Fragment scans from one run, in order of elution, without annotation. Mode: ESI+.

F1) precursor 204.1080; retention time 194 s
mz,intensity
80.0483,3
93.0658,5
105.0704,6
106.0801,4
111.9867,3
119.0272,4
120.0738,3
121.0877,6
122.0367,4
132.0752,4
133.1007,6
145.0845,4
146.0904,8
146.0984,22
147.1042,8
157.0972,3
158.0568,3
159.2081,3
160.1126,90
161.0786,6
161.1155,9
162.1282,100
163.1253,5
163.1364,10
175.1136,4
176.0564,3
177.0264,3
177.0528,4

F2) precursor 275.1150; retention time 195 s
mz,intensity
107.0862,27
109.0864,25
117.0656,46
126.0630,44
128.0620,21
131.0858,37
137.0901,26
146.0728,43
150.0648,21
150.0906,32
152.1152,49
156.0764,27
159.0689,20
159.0882,36
159.1026,21
169.0217,26
176.0550,21
189.0600,21
194.0771,55
194.0872,39
194.1144,27
212.0797,22
216.1310,28
216.1476,46
229.1127,29
229.1231,100
230.1564,50
257.1852,24

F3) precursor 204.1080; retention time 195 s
mz,intensity
80.0545,7
82.0676,6
106.0698,7
109.0390,19
115.0556,10
117.0680,14
120.0917,5
121.0288,5
121.0883,24
122.9746,5
123.0493,5
131.0702,5
134.0948,6
142.0674,9
146.0945,22
146.1087,5
147.1023,16
158.0601,6
158.0710,9
160.1133,89
161.1115,8
161.1252,17
162.1288,100
162.1392,13
163.0779,5
163.1304,14
163.9065,5
171.1065,13

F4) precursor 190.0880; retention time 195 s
mz,intensity
77.0364,16
84.9619,7
91.0534,35
92.0562,20
93.0724,15
107.0526,70
108.0857,16
109.0781,7
115.0526,23
116.0516,9
118.0677,11
120.0842,12
131.0718,17
132.0864,41
134.0985,14
144.0392,9
145.0793,8
145.1108,16
146.1013,56
147.1037,56
147.1135,12
148.1120,100
150.0630,13
162.0882,50
162.0976,33
162.1163,16
164.0669,14
188.1152,19

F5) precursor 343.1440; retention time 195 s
mz,intensity
109.0685,11
111.0809,12
112.1121,48
114.0530,14
133.0653,11
139.0720,10
149.0265,18
155.0683,12
166.1143,11
176.9635,44
203.0947,24
209.0765,10
211.0929,42
213.1129,10
215.9532,11
220.9536,100
236.0127,12
241.1995,10
251.0924,10
260.0728,13
261.9845,11
267.0951,11
281.1422,10
293.0844,11
294.2224,11
298.0651,13
307.0541,16
325.1883,10

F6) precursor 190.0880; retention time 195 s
mz,intensity
77.0401,17
79.0534,18
82.0673,18
92.0476,31
107.0497,48
107.0572,36
107.0614,15
108.0834,24
117.0713,20
120.0811,39
120.0869,48
127.0586,31
130.0705,26
131.0820,38
132.0787,16
132.0855,19
135.0410,17
139.0058,20
146.0967,64
147.0992,60
148.1091,81
148.1187,52
150.9914,15
157.0899,14
161.0782,17
162.0925,100
162.1044,27
172.1046,16

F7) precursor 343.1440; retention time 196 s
mz,intensity
77.0406,6
112.1101,7
112.1153,20
137.0416,9
138.0649,6
139.0813,8
148.9688,8
165.0575,7
168.0785,5
176.9619,8
176.9726,7
181.0896,8
184.1369,13
191.0727,6
200.1670,5
204.1213,5
211.0917,36
216.9512,6
217.1166,7
217.9658,7
217.9915,6
220.9544,100
240.1488,7
257.9845,12
261.9609,9
285.1954,10
326.1954,5
343.1456,7

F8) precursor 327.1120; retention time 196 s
mz,intensity
70.0648,4
112.1115,5
112.1182,11
116.0736,4
116.1137,4
134.0634,3
149.0242,10
151.0834,4
153.0665,3
153.1357,3
160.9841,6
160.9918,10
180.1101,3
181.0022,19
181.0118,6
185.1646,4
198.1180,3
204.9816,100
216.1456,3
222.9922,4
228.1657,3
253.1124,3
265.1506,6
267.1610,3
269.0942,3
269.1083,4
269.1378,16
310.2022,6

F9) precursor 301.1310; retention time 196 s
mz,intensity
83.0847,43
102.0520,42
123.0804,35
125.0661,37
132.1059,39
141.0719,32
144.1072,49
146.9951,40
148.1121,39
149.0193,32
149.0930,37
155.0686,66
155.0744,44
182.1401,41
204.1401,34
211.1339,36
212.1193,51
213.1054,100
219.0768,39
219.1198,36
219.9566,50
220.1171,40
227.0788,70
228.0396,37
255.1643,45
284.1827,48
284.2312,42
301.1292,69

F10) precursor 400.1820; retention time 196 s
mz,intensity
98.9959,16
100.1124,10
104.1085,26
113.0966,6
125.0031,14
141.0605,6
143.0801,8
169.0818,7
171.0250,11
184.0747,100
211.1206,9
222.0173,16
224.1342,9
233.0552,9
239.0633,7
241.1046,8
250.0592,9
273.0102,12
290.9282,15
295.1562,8
298.0793,8
303.1057,7
303.1847,8
312.1081,7
312.1307,7
319.1380,21
323.1153,8
383.1744,15

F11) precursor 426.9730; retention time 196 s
mz,intensity
84.0536,14
104.1142,13
127.0774,15
141.0666,19
149.0265,100
175.1273,14
193.0856,13
197.1320,12
220.9548,13
222.1198,24
223.9944,12
224.1276,11
225.1091,13
226.0020,14
233.1286,17
244.1525,16
251.9903,14
253.0068,15
256.1462,13
334.1055,15
357.0782,12
365.1313,15
367.1275,12
373.1885,20
409.1663,13
409.2091,27
410.2375,14
422.0847,12

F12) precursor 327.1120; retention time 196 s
mz,intensity
112.1134,10
116.0681,3
116.0756,3
127.0715,2
132.1053,2
147.0622,2
149.0273,11
150.0946,4
156.0194,3
158.9745,3
160.9884,4
160.9989,3
161.0053,3
168.1074,3
179.1204,2
181.0031,11
183.0043,2
204.9824,100
216.1831,2
219.1058,2
223.0876,2
223.1016,3
267.1274,2
268.1526,2
269.0959,4
269.1311,8
269.1449,13
310.1720,3

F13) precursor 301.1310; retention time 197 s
mz,intensity
72.0798,22
85.0323,26
93.0717,23
98.0961,21
102.0624,17
112.1146,31
123.0835,35
134.1025,22
139.0827,17
141.0759,21
146.0997,20
149.0248,26
155.0713,100
172.0506,28
174.9728,21
175.9674,20
176.9661,20
177.0845,20
197.1184,23
211.1295,52
213.1052,31
220.1005,24
239.0439,20
239.1177,19
239.1412,29
283.1573,27
284.2249,35
301.1303,25

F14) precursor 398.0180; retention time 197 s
mz,intensity
112.1149,3
126.0530,3
165.0878,3
170.9921,3
178.0912,5
186.0878,3
199.0333,3
214.0713,5
224.0642,3
232.0968,3
235.0284,3
255.9795,6
267.1584,6
283.1277,3
285.0305,7
285.0399,4
296.0247,3
296.1493,3
311.0148,6
335.1711,3
339.1021,5
341.1235,9
357.0197,100
358.0201,5
362.1939,4
380.1481,3
381.1491,4
381.1655,5

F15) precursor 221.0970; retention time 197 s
mz,intensity
78.0337,2
79.0576,4
82.9474,2
83.0850,3
91.0623,2
93.9991,2
95.0833,3
95.9748,2
105.0753,3
115.0599,3
120.0766,2
120.0844,3
121.0015,6
121.0391,100
122.0395,5
127.0582,2
133.0675,3
139.0496,40
139.0588,6
140.0810,2
146.0786,2
149.1132,2
154.0658,2
158.1083,3
160.1115,5
175.0444,3
176.0843,2
176.1440,8

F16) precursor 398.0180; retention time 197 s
mz,intensity
100.1077,7
117.0805,12
121.0743,12
139.9990,13
152.0500,8
180.1053,12
181.1087,9
185.1031,11
193.1326,9
221.0804,9
239.0292,10
240.1134,7
241.0227,8
253.1064,7
267.0283,17
267.0605,8
293.1057,7
293.1439,12
311.0133,17
313.0396,13
325.1234,10
329.0255,9
337.2180,11
341.1277,14
357.0186,100
357.0455,13
358.0187,23
380.1727,10

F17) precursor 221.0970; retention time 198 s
mz,intensity
55.0514,4
78.0325,8
78.0389,9
91.0535,6
103.0527,5
117.0626,4
121.0401,100
121.0468,29
123.0821,6
124.0862,7
131.0893,6
134.0990,8
135.0711,6
139.0047,6
139.0504,74
139.0863,4
139.0932,5
139.9818,5
140.0555,6
147.0894,5
148.0878,4
159.0870,4
160.1147,4
160.1223,7
176.1424,9
176.1535,8
178.0817,5
180.0262,5

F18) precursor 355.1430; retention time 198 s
mz,intensity
91.0625,12
111.0753,11
121.0752,22
123.0804,12
143.0939,19
164.1098,24
171.0306,11
183.0592,14
185.0782,11
194.1147,12
205.1451,16
223.0984,100
224.0965,16
239.0864,26
253.1255,13
254.9965,11
263.1982,14
267.1668,20
281.0917,15
284.9354,13
297.0897,11
298.1398,16
310.1301,16
319.1159,12
337.1264,25
337.1394,29
337.1722,14
337.2688,25

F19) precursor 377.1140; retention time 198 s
mz,intensity
69.0388,3
115.0520,3
125.0671,4
127.0612,3
130.0853,3
164.1071,4
166.0849,3
173.0686,3
173.0826,5
190.9900,3
197.1349,3
220.1363,3
239.1772,3
243.1225,2
243.1335,3
249.1308,4
257.1348,4
273.1334,3
275.1086,9
295.1203,5
296.1127,8
301.1263,3
306.0507,3
319.1357,100
320.1392,7
333.1084,3
360.2048,5
377.1086,3

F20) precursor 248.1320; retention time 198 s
mz,intensity
81.0361,4
92.0512,4
92.0569,3
107.0741,12
110.0452,4
115.0829,5
121.0883,9
122.0990,5
123.1004,6
130.0764,3
146.0970,4
148.0839,3
158.1000,6
159.0993,3
159.1079,4
159.1172,4
160.1149,14
162.1238,5
166.0874,100
174.1302,4
188.1396,23
188.1487,7
191.1236,3
205.1483,3
208.0462,4
212.1101,3
212.1419,7
230.1562,6

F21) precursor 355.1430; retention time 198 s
mz,intensity
100.1119,15
103.0436,16
107.0846,11
125.0219,33
128.0735,17
162.1237,15
163.0702,20
171.1247,13
184.1120,23
211.0933,15
223.0927,57
224.0916,16
239.0994,12
249.1139,12
251.1300,13
255.8714,18
267.1574,28
268.1635,10
281.1641,10
287.1505,10
296.9772,10
297.0965,12
298.1107,11
326.1681,11
337.1390,20
337.1580,25
338.2400,17
355.1427,100

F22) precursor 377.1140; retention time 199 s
mz,intensity
105.0375,4
108.0480,6
112.1118,14
138.0933,6
139.0841,5
140.0759,4
165.1364,5
167.0585,4
169.0442,4
184.1408,6
187.0856,3
248.1479,5
259.1409,4
261.1346,8
275.1094,10
295.0862,4
295.0999,8
295.1820,4
296.1049,4
319.1360,100
319.1627,8
320.1387,5
325.1607,5
331.0732,5
337.1266,5
350.1920,7
359.1560,6
360.1859,6

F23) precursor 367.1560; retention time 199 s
mz,intensity
84.0472,21
106.0320,17
124.0331,13
124.0412,42
125.0624,11
126.0557,100
127.0611,16
135.0896,20
141.0557,13
196.0683,17
208.1299,48
208.1409,12
217.1343,11
226.1484,25
235.1522,11
239.1405,14
242.0333,14
249.0724,18
249.0829,15
265.1349,17
279.1282,14
297.0982,13
309.1141,16
321.1287,11
331.1645,20
349.1705,31
349.1830,40
367.1589,16

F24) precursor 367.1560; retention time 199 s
mz,intensity
98.0698,19
108.0442,25
119.0860,13
124.0373,49
125.0204,15
126.0545,91
127.0765,22
153.0968,13
166.0916,12
190.1196,11
204.1356,16
208.1322,16
221.0900,11
250.1078,19
265.1372,14
265.1497,19
267.1313,15
267.1551,19
269.1144,27
275.1286,11
304.1258,13
305.1319,11
305.1747,20
323.1547,14
331.1678,65
332.2153,11
349.1787,100
350.2037,16

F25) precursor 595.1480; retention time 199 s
mz,intensity
283.0645,100
284.0682,22
295.0629,9
313.0744,95
314.0626,11
314.0753,11
316.1806,10
321.1063,10
337.0717,81
367.0760,61
367.0919,29
367.1080,16
368.0850,31
379.0742,21
379.0864,40
397.0830,25
397.0973,60
398.0969,9
415.1073,76
416.0999,12
416.1178,11
433.1130,11
433.1379,11
532.2438,17
560.2682,18
578.2238,10
578.2634,11
578.2841,31

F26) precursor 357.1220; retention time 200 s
mz,intensity
103.0395,95
112.1160,73
121.0621,37
123.0427,38
124.0388,41
131.0710,47
153.0545,34
155.0671,58
167.0361,37
190.9942,61
191.0752,47
195.0953,42
213.0049,95
213.0766,50
225.0707,61
225.0803,65
253.0863,49
267.1219,78
269.1289,52
269.1461,52
276.0956,48
298.1548,39
311.1494,47
321.1353,72
339.1421,100
339.1634,48
340.1509,63
340.2239,71

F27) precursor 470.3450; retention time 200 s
mz,intensity
100.1192,37
114.0910,29
114.1012,45
155.1119,29
204.9912,39
207.0888,29
213.2003,31
227.1779,28
238.1298,28
239.0912,37
241.1520,27
264.0648,46
281.0969,34
315.2433,29
322.2425,77
332.1808,31
340.2697,80
343.3101,47
357.2735,60
357.2937,64
387.9846,62
427.1509,39
435.3246,39
452.0984,32
452.2561,30
452.3584,43
453.1878,88
453.3456,100

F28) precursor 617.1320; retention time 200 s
mz,intensity
125.0836,3
130.1087,3
172.0480,6
204.9810,3
246.1704,4
251.1699,4
295.0780,4
300.1562,8
304.1006,4
305.0525,5
323.1264,3
359.0511,4
365.0664,5
408.0262,3
437.0830,28
437.0987,8
455.0953,100
456.1021,28
470.1698,3
475.4388,6
501.2254,4
527.1053,5
527.1248,4
545.3620,3
558.2069,3
559.2699,3
599.1351,6
600.1448,11

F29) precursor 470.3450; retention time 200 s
mz,intensity
100.1156,42
114.0927,63
131.1174,25
149.0174,25
213.1967,30
224.1303,26
242.0799,27
254.1455,33
315.0779,25
322.2401,35
322.2702,32
326.2838,40
339.1552,26
340.2566,57
340.2704,100
357.2909,41
358.2904,44
387.9712,38
387.9948,30
388.9857,36
407.1718,47
426.2635,27
435.3296,28
452.3619,88
453.2859,27
453.3499,93
453.3699,48
454.3434,50

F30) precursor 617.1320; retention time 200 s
mz,intensity
241.0847,12
251.1052,16
283.0932,9
299.1469,9
314.1777,11
319.1794,16
345.1980,10
350.2008,11
359.1609,9
365.0630,18
374.1171,13
391.0758,9
437.0851,23
437.1013,25
447.1971,21
455.0932,100
456.0923,49
456.1097,22
456.1243,20
466.2275,10
475.1689,10
488.1691,11
496.1563,11
510.5820,14
558.1791,11
599.1443,20
599.2354,10
603.8326,10

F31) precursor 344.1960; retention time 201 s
mz,intensity
89.0586,97
89.0643,66
113.0569,13
121.0314,9
133.0859,100
134.0987,12
137.0773,10
137.1012,18
139.0719,24
148.9691,9
155.0622,10
155.0681,24
160.9907,9
170.0844,9
176.9628,22
181.0873,21
183.0735,16
186.0752,11
186.9777,10
197.1174,13
204.0880,10
211.0741,9
213.1116,26
217.9676,15
220.9533,95
261.9595,19
284.1891,9
314.1433,14

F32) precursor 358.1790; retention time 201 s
mz,intensity
89.0563,24
103.0373,21
103.0747,23
112.1126,32
112.1229,21
121.0617,41
122.0723,40
129.1087,25
135.1255,22
143.1289,32
149.0307,22
150.1321,18
156.0789,34
159.0968,20
161.0940,25
180.1051,24
199.0441,21
199.1125,19
213.0118,100
231.1700,21
238.1474,20
252.0416,29
271.1586,18
298.1343,25
313.0860,23
340.2096,31
341.1599,24
358.1841,43

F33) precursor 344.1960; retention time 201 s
mz,intensity
72.0858,8
86.0639,9
89.0599,100
95.0550,7
128.0670,9
133.0835,55
133.0934,8
139.0818,9
149.0255,7
155.0734,9
163.1059,6
165.0528,5
173.0583,5
176.9633,6
177.1085,5
181.0864,10
191.9758,5
195.0713,6
211.0841,5
213.1049,7
213.1144,8
217.9958,6
220.9573,30
227.1338,6
243.1002,9
274.1152,7
280.1529,5
326.1887,5

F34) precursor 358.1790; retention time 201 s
mz,intensity
87.0442,12
89.0558,10
89.0604,19
94.0297,14
103.0338,31
103.0466,23
106.0272,14
112.0821,14
112.1110,12
112.1194,14
118.0883,11
121.0587,11
121.0861,12
132.0873,19
133.0860,20
144.1077,16
153.0734,14
192.0961,11
213.0055,100
226.1800,14
276.1082,12
290.0553,16
297.2407,16
301.1237,20
314.1107,10
323.2396,14
342.1006,15
358.1742,25

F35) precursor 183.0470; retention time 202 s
mz,intensity
56.9409,15
67.0549,15
69.9717,11
73.0023,10
74.9596,11
95.0211,13
95.0896,12
97.9650,20
97.9715,100
100.9329,28
100.9931,59
101.0778,24
101.9822,9
111.9929,10
115.0525,22
115.0586,16
117.0335,16
123.0800,16
124.8946,23
126.0688,10
129.0729,23
137.0614,12
143.0259,10
145.0124,13
145.0200,18
147.0100,10
156.0855,17
168.0683,31

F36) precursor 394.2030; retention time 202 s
mz,intensity
97.0790,35
112.1108,31
121.0691,36
135.0787,27
139.0508,31
156.1090,57
164.1043,53
165.1073,41
192.1729,28
213.0048,43
224.0334,28
225.1348,43
236.0587,27
237.9881,28
247.1211,37
266.1731,72
266.1859,72
277.1386,100
277.8145,31
290.1553,38
293.1407,42
311.8380,48
312.1454,52
330.0523,44
336.1138,60
337.1378,32
377.1572,39
391.1528,71

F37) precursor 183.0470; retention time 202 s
mz,intensity
53.0057,8
64.0086,10
67.0598,7
70.0701,9
83.0121,7
83.0849,13
84.9608,8
91.0171,10
95.0264,19
95.0854,17
97.9713,100
100.9591,17
100.9899,20
100.9949,9
102.0927,7
109.0651,7
115.0614,24
121.0167,8
122.0201,7
124.8993,20
124.9884,7
148.0873,14
152.0488,11
154.0840,17
156.0865,14
161.0350,21
168.0641,20
168.0762,33

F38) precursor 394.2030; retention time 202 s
mz,intensity
83.0629,14
109.1008,10
121.0673,11
150.0917,17
153.0435,13
162.0977,20
168.0458,21
180.1391,18
181.0861,10
186.1235,24
201.1250,14
202.1264,11
213.0141,19
225.0912,12
236.1437,14
236.1801,20
248.1361,12
250.1476,9
266.0703,16
266.1880,100
275.0468,12
277.1387,9
293.1360,14
309.0879,16
335.1788,19
348.2038,14
376.2046,12
394.1989,42

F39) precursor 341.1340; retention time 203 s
mz,intensity
74.0645,25
89.0612,52
112.1115,100
120.0866,27
150.0959,45
153.0978,19
153.8856,23
155.0678,24
156.1374,21
156.1500,36
167.9946,67
172.0666,37
175.0878,25
180.0980,21
209.1141,21
211.0624,28
225.0205,24
237.0010,21
251.1276,28
260.1519,28
265.1008,25
281.0807,20
282.1782,23
283.1105,79
283.1561,20
323.1407,34
323.1584,34
324.1795,28

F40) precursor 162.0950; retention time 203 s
mz,intensity
69.0350,4
77.0369,5
79.0503,7
79.0568,7
84.9647,7
91.0520,7
91.0579,20
93.0397,4
104.0567,6
105.0525,5
105.0698,8
106.0642,14
108.9965,5
109.9826,4
115.0536,13
115.0663,8
117.0502,9
120.0794,15
121.0748,7
121.0892,31
132.0842,18
134.0962,30
145.0665,4
146.0708,6
146.0960,100
147.1102,9
148.1133,4
160.1171,7

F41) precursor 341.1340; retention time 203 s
mz,intensity
74.0628,38
89.0682,57
100.1104,52
114.0895,42
116.0736,32
123.0783,42
127.0820,28
146.1037,32
156.1407,49
168.0600,48
183.0912,36
191.0399,54
205.0974,46
209.0752,38
221.1187,29
227.1021,35
231.0956,29
245.1322,29
249.1365,31
253.1333,31
281.1454,37
283.1128,43
283.1284,100
295.1799,68
299.6774,42
323.1498,28
323.1617,29
324.2152,28

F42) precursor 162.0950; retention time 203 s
mz,intensity
77.0244,4
77.0415,3
79.0609,5
91.0540,24
95.0866,3
105.0679,7
105.0753,9
106.0624,4
107.1170,3
112.9918,3
116.0523,6
118.0680,4
119.0684,9
120.0814,9
121.0795,4
121.0893,15
126.0203,6
128.0628,5
130.0690,7
131.0678,6
132.0735,7
132.0844,15
134.0679,6
145.0648,3
146.0974,100
147.0639,6
147.1012,16
160.1144,5

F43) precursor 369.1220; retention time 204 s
mz,intensity
79.0532,46
112.1155,76
141.0596,92
149.0244,63
149.0338,49
150.0803,49
151.0807,62
159.0848,51
165.1183,65
167.0424,72
175.0623,54
177.1026,46
180.0977,49
193.0993,47
209.0810,53
218.1603,49
221.1416,51
224.1043,58
225.0717,54
234.1106,65
248.1082,54
259.1149,45
267.1619,51
269.1474,49
281.1411,100
307.1509,82
351.1479,74
352.1831,47

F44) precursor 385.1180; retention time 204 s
mz,intensity
84.0921,53
85.0590,81
100.1116,46
112.0897,37
112.1202,96
115.0764,53
116.0812,73
129.1018,56
145.0708,42
153.0606,36
161.0941,37
163.0697,53
177.0601,49
191.0755,38
192.0810,67
195.0582,77
196.0572,41
197.1367,60
237.0750,40
239.0916,44
239.1041,71
244.1159,60
269.1275,37
297.1785,45
300.9588,47
345.1499,49
367.1372,100
369.1817,45

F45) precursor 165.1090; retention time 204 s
mz,intensity
55.9906,8
56.0508,12
77.0385,12
79.0577,8
83.0014,17
83.0602,100
83.0905,13
91.0518,15
91.0574,31
93.0720,7
104.0504,8
107.0573,7
107.0748,33
109.0635,10
110.9778,7
111.0903,14
117.0692,7
119.0790,7
120.0831,15
120.0954,14
121.0842,16
122.0913,7
123.0424,11
135.1033,7
136.0403,8
137.0993,10
139.0597,10
148.0835,7

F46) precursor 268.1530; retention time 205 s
mz,intensity
81.0706,12
83.0856,18
93.0723,11
95.0909,8
97.0646,14
107.0845,16
109.0666,28
109.0997,10
109.1069,12
112.1111,100
112.1172,30
128.0731,32
133.0687,7
134.1035,11
139.0769,17
146.0973,9
150.0969,7
152.1064,11
153.0893,12
168.1057,16
170.1150,16
170.1257,9
175.0074,7
186.1097,27
186.1208,10
211.0882,24
211.0957,30
268.1564,7

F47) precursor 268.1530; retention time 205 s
mz,intensity
82.0646,5
83.0845,4
93.0703,4
97.0644,13
97.0699,4
109.0624,13
109.1000,8
111.0783,9
112.1131,100
122.1004,7
123.0794,7
126.0891,4
128.0710,28
128.0770,10
139.0774,14
150.0932,5
165.0204,5
168.1033,30
169.1042,5
170.1134,8
186.1058,5
186.1135,7
186.1234,8
187.1130,5
195.1001,6
209.1308,4
211.0868,21
211.0960,56

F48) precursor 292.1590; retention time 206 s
mz,intensity
108.0811,100
108.0894,16
121.0887,54
122.0972,29
148.0775,12
148.1154,13
150.0649,11
150.0986,21
151.0957,14
152.1041,10
159.0997,22
159.1073,19
160.1105,36
162.1304,14
164.1077,31
176.1095,11
186.1295,31
204.1350,13
204.1445,15
210.1111,51
210.1293,20
216.0930,10
232.1319,16
246.1872,38
256.1670,25
256.1797,12
274.1807,99
275.1862,12

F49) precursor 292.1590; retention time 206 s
mz,intensity
108.0818,37
121.0910,36
122.0951,14
145.0861,13
148.0752,16
150.0890,35
159.1030,28
159.1136,18
160.1113,21
160.1201,19
161.1178,13
162.1263,21
164.1086,53
186.1265,16
186.1392,23
188.1426,13
204.1318,16
204.1436,20
210.1060,20
210.1207,16
228.1742,28
234.1556,21
246.1713,12
246.1935,48
247.1934,12
256.1652,24
274.1818,100
275.1910,14

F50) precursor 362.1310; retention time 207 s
mz,intensity
115.0748,7
120.0829,13
121.0656,9
135.0434,22
135.0848,10
136.0482,6
137.0236,16
138.0694,8
164.1022,6
171.0649,7
183.0627,6
183.0703,6
188.0894,13
193.1012,6
195.0662,7
197.0490,27
211.0824,13
227.1107,11
243.0667,6
243.9441,9
244.0953,6
271.1052,10
291.2100,10
299.0888,9
302.1030,9
317.1013,100
317.1585,6
318.1111,6

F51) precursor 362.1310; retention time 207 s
mz,intensity
107.0466,10
121.0640,11
122.1009,13
127.0475,7
135.0403,13
135.0466,23
135.0831,11
151.0426,19
153.0994,8
154.0333,7
156.0743,8
165.0571,8
175.1186,8
190.1260,22
197.0152,12
197.0462,13
204.1530,10
218.1271,7
228.1616,8
239.0740,8
251.0361,10
271.0974,9
280.1288,8
286.1145,9
303.1304,7
317.1050,100
318.1017,13
344.2362,8

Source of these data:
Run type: blank
Title: CoverCrop RootExudates LCMS/MS DDA
